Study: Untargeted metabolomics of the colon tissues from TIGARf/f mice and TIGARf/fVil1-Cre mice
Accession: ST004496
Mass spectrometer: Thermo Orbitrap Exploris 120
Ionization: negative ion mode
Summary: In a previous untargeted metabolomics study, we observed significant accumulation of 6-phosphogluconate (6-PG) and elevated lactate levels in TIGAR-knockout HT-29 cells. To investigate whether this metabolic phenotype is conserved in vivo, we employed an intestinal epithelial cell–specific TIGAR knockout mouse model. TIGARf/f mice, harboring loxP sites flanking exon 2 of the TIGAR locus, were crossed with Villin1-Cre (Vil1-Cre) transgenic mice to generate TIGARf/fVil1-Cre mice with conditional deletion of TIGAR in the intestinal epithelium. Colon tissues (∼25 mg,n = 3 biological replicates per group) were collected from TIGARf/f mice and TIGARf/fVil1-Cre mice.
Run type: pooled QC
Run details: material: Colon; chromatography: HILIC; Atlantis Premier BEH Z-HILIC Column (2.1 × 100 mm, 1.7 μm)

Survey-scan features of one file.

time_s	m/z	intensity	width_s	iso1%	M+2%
561	173.9574	2.3e4	2	-	-
561	85.0043	3.0e5	3	-	-
561	241.1446	3.8e4	10	-	-
561	602.8655	3.6e4	4	-	-
561	356.9131	3.4e4	28	-	-
561	91.0299	2.3e4	3	-	-
562	101.0608	2.3e5	11	-	-
562	143.9914	2.3e5	3	-	-
562	438.9163	3.6e4	24	-	-
562	269.2122	3.8e4	2	-	-
562	249.1496	3.1e4	32	-	-
562	523.8369	2.4e4	10	-	-
562	157.1234	1.2e5	43	-	-
562	209.1546	1.2e5	2	-	-
562	148.9702	8.3e4	88	-	-
562	502.8500	4.6e4	21	-	-
562	477.8693	3.6e4	11	-	-
562	195.1390	3.5e4	34	-	-
562	562.8472	2.2e4	21	-	-
562	83.0251	3.6e5	1	-	-
562	212.0751	1.6e5	30	-	-
562	211.1340	1.4e5	48	-	-
562	209.9490	1.3e5	19	-	-
562	160.9355	5.5e4	32	-	-
562	326.1877	3.5e4	10	-	-
562	154.0636	2.9e4	6	-	-
563	88.0404	4.8e5	2	-	-
563	116.9286	4.4e5	3	-	-
563	126.9053	2.6e5	2	-	-
563	520.8622	3.1e4	16	-	-
563	169.9927	8.4e4	65	-	-
563	194.9399	3.4e4	35	-	-
563	252.9303	3.1e4	21	-	-
563	261.2224	2.4e4	45	-	-
563	693.7919	2.3e4	33	-	-
563	119.9470	2.3e5	2	-	-
563	401.8983	1.6e5	32	-	-
563	135.0313	6.1e4	10	-	-
563	441.8909	3.8e4	9	-	-
563	171.0775	2.6e4	36	-	-
564	143.9914	2.2e5	1	-	-
564	310.8889	5.3e4	17	-	-
564	519.9259	2.5e4	5	-	-
564	114.9363	1.6e5	66	-	-
564	198.9043	3.3e4	8	-	-
564	85.0043	2.8e5	4	-	-
564	650.7993	2.7e4	5	-	-
564	456.8823	2.3e4	26	-	-
564	83.0251	3.6e5	5	-	-
564	119.0170	1.4e5	106	-	-
564	183.1390	4.4e4	36	-	-
564	221.1547	3.9e4	37	-	-
564	196.1343	3.1e4	15	-	-
565	147.9630	5.5e4	74	-	-
565	206.9216	2.7e4	27	-	-
565	256.2363	2.5e5	66	-	-
565	88.0404	4.7e5	3	-	-
565	126.9053	2.6e5	2	-	-
565	223.0283	1.0e5	58	-	-
565	201.9061	3.9e4	11	-	-
565	608.8145	2.5e4	26	-	-
565	115.0765	2.4e4	8	-	-
565	134.0472	3.0e5	6	-	-
565	74.0247	1.9e5	2	-	-
565	486.8761	8.4e4	27	-	-
566	143.9915	2.5e5	3	-	-
566	239.0597	2.9e4	24	-	-
566	213.0784	2.4e4	9	-	-
566	250.1449	5.2e4	28	-	-
566	347.8602	3.0e4	8	-	-
566	116.9286	3.9e5	6	-	-
566	128.0353	3.1e5	1	-	-
566	154.9474	2.0e5	16	-	-
566	118.9269	2.3e4	5	-	-
567	209.1547	1.3e5	7	24	-
567	242.1762	9.3e4	34	-	-
567	236.9923	3.8e4	18	-	-
567	147.9702	2.4e4	30	-	-
567	247.9175	2.4e4	8	-	-
567	194.9058	1.3e5	6	-	-
567	224.1656	6.7e4	35	-	-
567	210.1499	4.9e4	4	-	-
567	158.9391	4.5e4	12	-	-
567	672.8054	3.4e4	11	-	-
567	349.2412	2.7e4	36	-	-
567	378.9805	2.4e4	6	-	-
567	119.9470	2.3e5	4	-	-
567	74.0247	1.7e5	2	-	-
567	587.8278	4.9e4	9	-	-
567	459.8569	4.2e4	19	-	-
567	589.8660	3.4e4	33	-	-
567	475.8771	2.4e4	7	-	-
567	126.9050	3.1e5	3	-	-
567	276.9429	5.5e4	27	-	-
567	257.2398	2.8e4	8	-	-
567	224.8035	2.5e4	7	-	-
567	390.0002	2.4e4	10	-	-
568	83.0251	3.6e5	2	-	-
568	143.9915	2.3e5	3	-	-
568	73.0295	1.9e5	5	-	-
568	123.9021	1.0e5	34	-	-
568	311.1687	8.8e4	42	-	-
568	211.8826	5.8e4	23	-	-
568	578.8212	2.3e4	3	-	-
568	112.9856	9.9e4	44	-	-
568	126.9052	2.8e5	3	-	-
568	101.0608	2.5e5	5	-	-
568	316.9211	1.1e5	34	-	-
568	232.9247	3.4e4	17	-	-
568	358.9455	3.3e4	9	-	-
568	677.8180	2.5e4	15	-	-
568	645.7864	2.5e4	16	-	-
568	128.0353	3.1e5	2	-	-
568	120.0316	1.8e5	15	-	-
568	98.9491	1.5e5	2	-	-
568	212.0751	1.5e5	7	14	-
568	143.1078	1.3e5	7	-	-
568	204.9245	6.1e4	30	-	-
568	225.9267	3.4e4	14	-	-
568	91.0300	2.5e4	5	-	-
569	231.9435	3.8e5	16	-	-
569	228.1606	3.4e4	2	-	-
569	592.8406	2.7e4	23	-	-
569	88.0404	4.6e5	4	-	-
569	85.0043	2.6e5	3	-	-
569	179.0561	1.9e5	4	-	-
569	209.9490	1.5e5	7	16	-
569	215.8377	3.4e4	6	-	-
569	390.8532	3.2e4	13	-	-
569	113.0357	2.3e4	10	-	-
569	172.9579	1.7e5	7	-	-
569	253.1446	6.1e4	40	-	-
569	244.8972	3.3e4	19	-	-
569	544.8349	3.1e4	24	-	-
570	83.0251	3.6e5	1	-	-
570	74.0247	1.9e5	2	-	-
570	116.9345	8.1e4	56	-	-
570	571.8539	6.3e4	24	-	-
570	417.8722	4.6e4	32	-	-
570	656.8314	3.5e4	11	-	-
570	499.8755	2.3e4	12	-	-
570	94.9806	1.5e5	2	-	-
570	245.8948	5.8e4	8	-	-
570	156.9123	2.6e4	2	-	-
571	120.0316	1.9e5	3	-	-
571	93.0207	1.0e5	124	-	-
575	93.0207	9.7e4	5	-	-
578	120.0316	1.8e5	1	-	-
581	120.0316	1.8e5	2	-	-
583	93.0207	9.6e4	8	-	-
587	120.0317	1.7e5	2	-	-
598	120.0317	1.7e5	1	-	-
